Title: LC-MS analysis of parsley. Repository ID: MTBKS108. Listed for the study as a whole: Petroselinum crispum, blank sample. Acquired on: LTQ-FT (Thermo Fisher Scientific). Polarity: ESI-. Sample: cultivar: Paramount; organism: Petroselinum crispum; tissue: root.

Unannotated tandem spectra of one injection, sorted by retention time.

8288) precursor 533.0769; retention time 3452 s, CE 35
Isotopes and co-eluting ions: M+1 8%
285.0256 5
329.1349 3
447.1498 50
489.1413 100
515.2295 9

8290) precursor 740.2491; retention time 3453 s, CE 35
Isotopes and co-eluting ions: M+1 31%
254.1717 6
272.1327 8
306.0663 5
308.1907 29
413.3066 8
431.0858 5
467.2457 5
497.2577 3
520.1917 3
563.0032 2
564.2488 54
566.2503 5
568.1818 4
578.3356 5
580.2783 7
582.4802 3
596.4439 5
604.1982 3
616.3477 5
622.3641 4
634.2139 4
636.2967 3
640.2650 2
642.2501 3
648.3167 2
660.3661 15
677.6286 3
678.3629 17
680.2690 7
692.3784 15
696.2927 40
704.3724 19
710.2672 16
722.2196 100

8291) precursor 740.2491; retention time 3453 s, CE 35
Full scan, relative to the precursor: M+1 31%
272.1205 10
273.1803 5
308.1044 19
309.2533 10
326.0425 3
351.2746 5
369.2422 4
389.9227 3
401.2314 4
405.1381 7
414.0961 3
417.1252 6
430.9962 5
449.2955 4
467.1921 4
521.1476 9
563.5432 6
564.3243 18
565.2529 56
567.2834 5
579.4445 3
583.3228 3
597.3493 8
623.2327 5
636.9311 4
661.3678 11
678.7286 8
679.4208 4
681.2536 3
693.3397 17
697.3500 42
705.2120 19
709.9245 4
711.3488 11
719.0469 4
723.3175 100

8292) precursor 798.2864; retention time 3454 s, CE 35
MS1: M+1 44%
254.1966 14
272.0428 5
323.2534 10
341.1096 5
375.2254 8
377.3729 10
383.2582 13
390.0917 7
408.2344 10
417.2516 11
419.2181 9
434.2445 5
442.3165 8
444.3646 10
452.3209 18
460.3240 8
462.3663 6
468.3097 5
470.2537 17
486.2201 37
488.3081 40
504.2389 100
506.2717 92
522.2712 6
540.2762 48
633.3256 6
635.4420 7
669.2500 18
718.4832 5
744.2435 7
746.3054 11
753.2691 7
754.2899 14
762.2191 10
764.3983 8
780.3228 85

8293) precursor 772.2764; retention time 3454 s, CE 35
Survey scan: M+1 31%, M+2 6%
270.1953 3
272.1187 5
308.1748 9
309.0413 5
370.1620 3
390.9509 3
438.3572 2
456.4014 3
499.3538 4
500.1962 4
546.1078 5
547.1091 5
564.2594 3
565.2433 9
579.2817 3
587.3799 4
596.4034 17
597.2318 61
627.2826 2
643.4489 4
654.9850 5
655.5938 4
671.2706 2
671.9427 2
673.2482 12
693.0502 4
711.1804 11
713.2238 13
719.3785 3
725.3884 19
726.9965 3
729.2797 6
737.2969 97
741.1605 4
755.1484 100

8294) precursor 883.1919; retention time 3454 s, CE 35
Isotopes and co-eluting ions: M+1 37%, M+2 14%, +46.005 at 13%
256.1707 39
268.8886 24
341.9921 40
434.5085 18
446.1880 28
488.1962 38
552.3229 38
571.8599 49
574.6546 12
577.3947 70
586.4194 52
594.4796 22
641.2066 33
655.6989 61
671.3205 24
677.3904 47
679.0134 45
681.3361 53
695.7054 43
713.4344 27
733.4901 40
753.3351 19
762.6517 100
765.2617 23
795.1485 22
809.4947 88
819.4818 21
828.0315 28
835.1450 34
838.3419 80
839.5153 51
847.3219 25
853.4427 54
860.8079 23
865.3856 95
866.7977 23

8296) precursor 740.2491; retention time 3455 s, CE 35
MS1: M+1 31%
254.1195 6
272.1999 6
275.2509 3
291.2356 2
306.0397 5
308.1395 30
315.2839 2
369.3976 3
387.2877 2
413.2560 3
430.7366 2
431.3881 4
467.2846 3
520.3455 7
564.2255 66
566.2963 6
568.3379 5
578.3323 3
580.2857 7
582.3242 6
596.3653 5
622.1125 4
636.4416 3
640.3864 2
648.3627 2
660.2933 7
678.2191 15
680.1585 6
692.3615 13
696.2446 46
704.3671 17
710.2288 15
722.3602 100

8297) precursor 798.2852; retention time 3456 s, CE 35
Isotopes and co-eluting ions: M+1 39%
254.0932 19
308.1102 4
323.0980 8
341.0858 9
375.1832 6
377.2946 7
378.2328 4
383.2082 9
390.3201 5
408.2027 9
411.1981 4
417.1962 7
419.2664 11
426.1504 14
434.1862 5
442.3673 9
444.2800 12
452.1992 13
460.1512 4
462.2519 7
470.2782 14
486.2640 40
488.2758 33
504.2421 73
506.2314 100
522.3022 12
540.3165 29
633.4021 7
669.2449 10
744.1362 6
746.3729 5
754.4333 16
762.5193 11
764.4288 9
779.6885 6
780.3400 57

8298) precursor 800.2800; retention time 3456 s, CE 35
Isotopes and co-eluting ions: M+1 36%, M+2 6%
254.1159 10
323.1102 4
341.2897 4
377.1155 13
378.1881 6
380.1524 4
383.2115 5
391.2972 4
408.3239 5
419.1349 14
420.2083 11
426.2851 6
427.3643 6
444.2150 15
445.3171 9
452.2288 7
453.2971 5
463.2748 4
470.2501 8
471.2445 12
488.2643 34
489.2327 45
490.1483 10
506.2284 84
507.2250 100
508.2257 20
542.2386 19
543.3054 26
636.3564 6
672.4044 9
747.3161 10
748.3123 6
765.2824 17
766.3256 5
783.2514 56
784.2723 17

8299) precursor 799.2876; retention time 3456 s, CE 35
254.1666 10
323.2411 8
341.1398 5
375.3102 8
377.1668 8
383.2220 7
408.2566 10
417.2933 8
419.2137 10
426.2861 8
434.1412 4
442.3562 10
444.2450 9
452.2324 13
460.3804 6
470.2518 19
471.3724 4
486.2124 39
487.2582 8
488.2384 36
489.1314 5
504.2601 90
505.3980 19
506.2344 100
507.2293 15
522.1904 9
540.2860 42
541.2866 8
669.2922 10
744.3176 7
746.3105 5
754.4838 7
762.2718 8
764.3409 9
780.2959 52
781.3297 22

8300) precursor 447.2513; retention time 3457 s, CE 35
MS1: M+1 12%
279.2778 100

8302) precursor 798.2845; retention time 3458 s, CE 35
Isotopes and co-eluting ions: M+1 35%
253.9378 7
272.0453 6
323.1783 4
341.0814 9
346.2669 4
375.2325 9
377.1455 14
383.1646 5
390.2325 10
408.2418 12
417.2295 11
419.1877 10
424.2350 4
426.2344 9
442.2252 10
444.2551 9
452.2935 20
460.2958 5
468.3867 6
470.2402 16
486.1917 47
488.2595 46
504.2147 97
506.2444 100
522.2523 11
540.2233 42
633.4293 5
669.2900 16
702.4765 5
718.4720 5
736.3505 5
744.4357 11
754.4478 4
762.4067 8
764.2228 10
780.2697 57

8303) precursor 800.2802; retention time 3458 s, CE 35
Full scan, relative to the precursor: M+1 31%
254.1889 6
323.0308 7
362.1541 5
377.2870 6
409.3491 6
419.3156 8
420.1815 13
421.3400 8
428.2009 6
444.1973 8
445.1953 14
446.2238 10
452.3909 5
453.2729 6
454.1608 8
463.2789 7
470.2460 6
471.2018 11
472.3629 9
488.1571 34
489.2341 34
490.2536 40
506.1638 56
507.2208 100
508.2098 73
542.2625 10
543.2341 13
544.2435 22
704.3165 6
722.4814 5
747.2679 6
748.4130 16
765.3611 8
766.2920 23
783.2338 10
784.2825 65

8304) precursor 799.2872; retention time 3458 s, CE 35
254.1786 10
323.2122 7
375.3501 6
377.1824 8
383.3204 6
390.2839 5
408.2784 9
417.2362 10
419.2557 12
426.3403 6
442.3099 10
444.2653 12
452.2526 16
460.2559 7
462.3810 7
470.2234 20
486.2505 42
487.2178 7
488.2122 44
489.3058 8
504.2794 100
505.5152 25
506.2405 97
507.2720 15
522.2151 9
540.1633 50
541.1917 5
635.3103 5
669.3331 13
744.3143 7
746.3177 7
754.4674 6
762.3693 11
764.3688 10
780.3039 61
781.3395 19

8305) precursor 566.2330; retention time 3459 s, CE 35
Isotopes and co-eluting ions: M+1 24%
167.0858 4
171.0643 7
178.9935 23
197.0468 3
210.1361 12
234.0968 4
254.1677 57
272.0816 100
290.0732 6
293.2585 23
308.2110 33
322.3575 5
342.3710 4
348.2922 4
360.1543 3
366.0599 6
380.3298 4
401.4893 4
422.2360 3
425.2299 3
434.2910 3
435.3954 4
437.3582 6
443.2249 7
460.9021 3
469.4307 5
470.4801 4
473.3515 3
486.3049 35
494.3613 3
504.3644 6
512.3791 9
522.2866 30
523.8874 4
530.3698 8
548.2433 38

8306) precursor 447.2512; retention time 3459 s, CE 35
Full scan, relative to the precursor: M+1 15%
279.2835 100

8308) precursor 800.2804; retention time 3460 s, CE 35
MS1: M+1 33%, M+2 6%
254.0404 9
255.0795 5
341.2551 7
359.2593 4
377.1025 4
383.2297 6
391.1570 7
419.2557 12
420.1797 9
426.3130 6
427.3749 5
444.1940 9
445.2269 11
452.1585 5
453.2911 6
463.4407 5
470.1869 9
471.2430 11
472.3499 6
488.2449 39
489.2253 51
490.2963 14
506.2134 86
507.2618 100
508.2567 26
525.1788 6
542.2164 17
543.1705 22
544.2875 9
672.3229 5
747.3398 13
748.3547 5
765.3233 15
766.4537 9
783.2677 43
784.2660 30

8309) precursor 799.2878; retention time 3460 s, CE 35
254.0258 11
323.1800 7
341.2358 6
375.2101 8
377.3486 5
383.2678 7
408.3376 7
417.2313 10
419.2269 11
442.2448 10
443.2128 5
444.2047 12
452.2181 8
460.2636 6
462.2603 5
468.2725 5
470.3138 17
486.2498 41
487.2652 9
488.2017 45
489.3179 6
504.2438 100
505.4613 26
506.2559 84
507.3097 14
522.1793 8
540.1515 42
541.2669 9
635.4885 5
669.3266 9
746.3357 7
762.3784 10
763.3190 5
764.4173 10
780.3323 46
781.2989 26

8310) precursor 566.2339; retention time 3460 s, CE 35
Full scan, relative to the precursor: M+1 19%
179.1025 21
210.0530 15
228.1144 3
254.0713 48
269.9676 4
272.1546 100
273.0728 3
288.0359 3
290.1338 5
293.2515 46
306.3361 3
308.1557 24
342.3112 3
348.3907 3
352.1605 6
366.1864 6
378.1338 4
385.4125 3
400.2935 3
401.1874 6
404.3183 4
411.3192 3
421.8614 6
422.5153 3
424.3094 3
443.2672 6
468.3836 7
469.4334 3
483.8177 4
486.3945 19
504.2568 4
512.3118 7
520.5463 3
522.2849 22
530.3159 19
548.3557 30

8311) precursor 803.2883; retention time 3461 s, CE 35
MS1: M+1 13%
253.9372 6
377.1595 13
378.1999 11
383.7737 8
410.0989 7
420.1895 10
428.4310 7
445.2684 17
446.3654 12
454.0372 10
464.2464 9
470.2676 11
471.2870 13
472.2598 14
488.2365 26
489.2127 44
490.2318 32
491.2999 22
506.1886 45
507.2612 85
508.1931 100
509.2258 47
542.2886 12
543.3130 22
544.3398 22
545.2444 17
638.4469 7
673.2996 14
674.3651 8
741.3995 7
748.5089 11
749.2718 14
766.3148 14
767.4011 14
784.1971 52
785.3079 53

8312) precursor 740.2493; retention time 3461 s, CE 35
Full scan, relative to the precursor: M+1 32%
272.0552 4
273.9667 4
308.0448 13
309.2396 7
310.1846 4
316.3462 3
363.2970 4
370.0823 4
371.2798 3
379.9773 6
406.2454 3
418.2648 3
433.1271 3
435.3094 3
467.2130 3
564.1982 6
565.3517 11
566.3069 54
584.0530 9
594.7274 3
618.5637 3
622.4204 6
624.4695 10
636.1512 4
644.5157 3
647.5591 5
662.4548 9
676.1796 3
680.2649 11
682.4611 8
694.4044 10
697.3868 5
698.3425 22
706.3846 10
712.4019 4
724.2679 100

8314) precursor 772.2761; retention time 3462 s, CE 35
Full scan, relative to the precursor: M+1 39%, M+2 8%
272.1684 4
308.0523 10
341.1887 2
381.3185 2
437.1743 3
445.3038 2
481.3019 2
499.0274 2
545.1475 2
564.2547 14
578.4280 4
594.1784 3
596.2807 100
654.2159 3
672.3415 6
710.3762 7
712.0804 6
722.2531 3
724.4528 9
728.1208 3
736.3005 56
740.1270 7
753.6978 8
754.3796 56

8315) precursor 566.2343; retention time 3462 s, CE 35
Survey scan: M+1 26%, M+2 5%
170.9223 3
178.9778 17
210.0490 13
228.1963 2
236.1689 3
254.0978 49
272.1754 100
285.2126 2
290.1357 2
292.7088 6
293.3357 33
298.1533 5
308.1187 34
314.2227 2
342.3907 4
350.2480 3
352.2395 2
360.2024 5
365.8779 7
411.2922 3
422.4061 2
424.4863 3
437.3348 3
442.2925 3
443.1534 4
460.3066 4
467.9399 6
476.3393 2
486.3113 19
494.2402 2
504.3690 5
512.2973 7
520.9129 4
522.3612 13
530.2564 19
548.3239 22

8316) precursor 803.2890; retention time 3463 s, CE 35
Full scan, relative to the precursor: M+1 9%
256.2940 6
323.1601 8
326.2816 6
377.2632 8
378.1273 7
380.2849 9
408.4067 7
420.0046 9
421.1082 17
427.2723 7
445.2665 14
453.1490 9
471.2958 11
472.3384 18
473.3015 6
488.2726 14
489.2258 32
490.2435 43
491.1626 8
506.2026 43
507.2126 86
508.2838 100
509.2260 48
526.1427 8
542.2646 15
543.3674 16
544.2833 13
545.1791 16
637.1890 13
674.4393 9
748.5197 7
749.5173 9
766.4274 20
767.3484 13
784.2104 59
785.2745 46

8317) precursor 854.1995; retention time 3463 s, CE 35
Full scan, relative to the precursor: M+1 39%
287.0352 5
308.1134 24
325.9824 9
344.0596 8
413.2552 6
491.2912 7
506.2531 11
516.4240 5
541.0059 8
542.1828 25
559.5503 8
560.2151 63
578.2564 5
596.2175 13
602.0701 11
620.2800 8
638.2031 7
663.5159 5
680.7338 8
694.1285 5
724.2353 16
725.2752 12
728.9811 7
765.2155 5
766.3170 4
774.4141 5
778.9552 5
791.2691 20
792.2723 8
800.2484 8
809.5719 8
810.3223 5
817.6686 11
818.4384 24
835.3558 25
836.2548 100

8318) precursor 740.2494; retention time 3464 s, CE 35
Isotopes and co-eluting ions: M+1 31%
283.2544 4
308.2210 18
310.1045 7
365.3708 4
406.2758 6
417.1735 16
431.3776 5
433.1136 6
443.2957 7
446.3170 4
510.2937 4
512.5329 5
522.3348 9
525.4803 5
540.0188 6
564.1652 13
565.2820 21
566.2538 100
579.7817 4
598.3857 15
613.3201 5
646.6614 4
650.2272 5
662.4413 5
680.3687 16
681.6378 7
682.4564 4
692.5148 4
694.2237 5
695.8847 7
697.2301 9
698.2432 21
706.3508 41
712.3230 8
723.2567 8
724.2455 94

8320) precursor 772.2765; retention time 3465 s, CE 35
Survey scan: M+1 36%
272.1765 5
308.1204 5
323.1815 4
499.2903 3
546.4064 3
564.1561 24
595.6247 6
596.2925 100
622.4182 2
626.4442 4
654.2620 6
672.4570 3
674.3755 4
692.4398 3
708.2367 3
710.1561 4
718.1220 4
722.3771 3
724.3797 12
727.9513 2
728.6219 7
736.2997 50
740.2612 7
754.2313 58

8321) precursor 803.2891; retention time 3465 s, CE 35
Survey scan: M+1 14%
255.9946 6
308.0946 6
343.1229 5
378.0734 9
379.2841 9
420.1714 11
421.1101 18
427.1304 5
428.4036 9
444.3329 7
445.3040 12
446.2348 6
463.2577 8
471.2917 6
472.4518 12
473.3175 6
488.1686 25
489.3166 44
490.2084 32
491.2020 10
506.2084 32
507.2504 69
508.2916 100
509.2389 37
525.7336 6
526.5605 7
542.2325 10
543.2736 17
544.4012 31
545.3047 7
673.6421 9
749.4634 14
766.2493 16
767.3271 19
784.2342 41
785.4144 43

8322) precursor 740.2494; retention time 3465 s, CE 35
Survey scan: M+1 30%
283.8803 8
308.1501 17
309.2215 5
356.3998 7
405.0590 8
407.3819 7
414.4897 9
417.3672 6
433.1879 6
437.5339 6
468.4295 5
469.5379 6
536.2886 9
542.4485 9
562.0541 6
564.2021 32
565.2783 52
566.3107 100
584.2748 6
588.1531 6
597.6780 7
618.3038 6
642.2669 10
662.2592 14
670.2736 5
679.4802 10
680.5298 17
682.2249 6
694.4520 14
696.6734 11
697.5534 12
698.4772 32
706.4581 40
712.1889 17
723.3644 19
724.3102 96

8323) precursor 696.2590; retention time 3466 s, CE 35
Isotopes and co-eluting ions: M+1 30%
308.0346 3
383.1813 3
405.2740 3
410.4463 7
466.1074 3
477.2849 2
484.5250 3
512.2272 3
520.2679 27
538.1508 6
544.4702 4
548.2844 5
556.2458 3
560.3334 8
566.3406 12
578.3065 21
580.3727 12
592.2015 2
594.1487 5
596.3583 100
598.4232 4
616.2239 11
618.6087 2
622.2587 2
634.3562 17
636.1870 24
648.3430 7
652.3284 6
660.4769 32
678.2086 78

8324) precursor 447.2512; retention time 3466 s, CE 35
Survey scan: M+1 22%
279.3379 100

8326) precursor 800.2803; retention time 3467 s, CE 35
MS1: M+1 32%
254.0975 5
290.1294 2
323.3029 4
341.2481 5
365.2977 2
377.2029 10
380.1364 2
383.2180 5
390.1860 4
401.1667 3
408.2820 4
418.2300 2
419.2776 11
426.2503 5
431.0442 2
434.1338 3
444.3050 14
452.3234 9
461.7524 2
462.3779 3
470.1920 13
488.1984 40
506.1698 100
507.3239 3
524.1923 4
542.1110 16
635.3536 4
671.2836 5
702.5481 2
746.3264 6
764.3170 11
781.4202 4
782.2982 30

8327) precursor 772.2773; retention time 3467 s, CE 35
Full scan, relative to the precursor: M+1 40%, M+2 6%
272.3313 2
307.9984 11
322.8977 3
419.0770 3
421.3277 3
452.3153 3
546.6203 3
561.4294 2
564.2775 11
590.4357 2
596.3116 100
626.1186 3
638.2817 2
643.2518 2
654.2470 3
672.3650 4
678.3834 2
686.2676 3
704.1913 4
710.2032 3
712.1400 6
718.3243 3
722.3383 5
724.3632 14
727.8870 5
728.5805 2
736.3823 32
740.2777 10
753.5203 2
754.2285 50

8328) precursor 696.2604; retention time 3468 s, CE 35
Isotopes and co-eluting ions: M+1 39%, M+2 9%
272.0966 3
484.3795 5
520.3145 29
542.3732 2
544.2918 4
548.4597 4
562.3468 2
566.2451 17
576.2062 2
578.3420 34
580.3023 17
594.5084 5
595.8259 11
596.4518 100
600.3936 3
616.3403 7
623.2239 2
633.9448 4
634.5617 12
636.2456 22
651.2524 2
652.1290 11
660.4830 28
678.2574 92

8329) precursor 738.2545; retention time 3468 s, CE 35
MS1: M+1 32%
272.2400 3
306.1876 3
309.1943 4
413.2122 2
465.3973 4
482.3774 6
518.1774 2
544.0549 2
562.1884 100
564.2691 3
594.4835 4
609.2853 4
634.3212 5
638.3830 2
647.8817 2
652.1411 2
658.2471 2
676.3776 20
678.1830 4
690.2820 6
694.2570 15
702.3457 12
708.4279 3
720.1437 55

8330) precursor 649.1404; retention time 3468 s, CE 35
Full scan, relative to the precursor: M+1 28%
210.0982 3
254.1087 9
256.9346 5
272.2489 72
306.1829 3
362.2385 8
375.3630 28
376.4305 9
379.0643 2
390.2777 3
399.2197 4
419.4055 2
457.3221 30
463.0219 4
473.3936 2
497.3429 4
503.7537 9
512.4807 5
527.7136 3
533.3259 4
548.4660 14
549.6003 8
556.4845 3
563.4927 4
565.2920 4
568.1432 2
573.4866 3
587.3697 2
602.6508 6
603.4658 13
605.2546 100
606.0741 4
619.5565 3
630.2592 22
631.2960 7
640.0047 2

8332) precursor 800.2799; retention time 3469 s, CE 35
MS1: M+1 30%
254.0879 6
293.1369 2
323.2136 5
341.2174 3
346.2274 3
359.1884 3
377.2594 8
380.1787 3
383.2939 5
390.3044 2
401.2350 2
408.2607 3
419.1757 14
426.1989 6
431.1618 2
444.2094 13
452.2324 8
462.2798 5
470.1786 11
488.1973 50
504.3721 4
505.5430 8
506.3132 100
524.1024 6
542.1832 23
548.1185 2
635.3932 5
671.4942 4
746.3514 7
756.3503 3
763.8909 2
764.5171 10
781.3857 3
782.3447 38

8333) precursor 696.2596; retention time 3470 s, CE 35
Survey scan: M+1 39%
365.1545 2
484.4360 11
520.1945 36
544.2759 2
548.2308 5
560.2354 8
566.1978 16
578.2054 23
580.3317 15
592.2549 3
594.3048 3
595.8200 10
596.4719 72
606.3364 6
616.4621 13
624.3692 4
634.3095 11
636.0890 24
648.2469 14
652.3145 20
660.4084 22
664.5549 2
678.2676 100

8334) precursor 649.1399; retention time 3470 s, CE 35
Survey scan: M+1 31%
271.1980 4
272.2396 22
273.2316 3
312.9124 3
313.6625 2
375.3991 11
387.2991 3
457.2408 4
472.7784 6
487.4595 6
499.0204 5
529.1144 2
553.2697 6
584.8220 2
601.8807 3
602.5303 3
603.5451 9
605.3463 100
617.8209 12
630.2742 10
631.2364 7

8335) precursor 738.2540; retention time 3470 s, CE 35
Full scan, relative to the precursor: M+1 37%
254.2355 3
272.1714 4
305.3226 2
306.1698 10
336.9685 3
353.1827 3
384.2969 2
429.0795 3
454.3059 2
465.2687 8
472.4321 3
500.3837 3
518.6038 4
546.3404 4
562.1527 100
564.3320 3
592.7776 5
594.3784 6
602.2073 7
620.2220 8
634.3933 3
658.0901 3
676.3307 8
692.0682 6
694.2744 20
702.2762 26
708.3470 8
720.2841 67
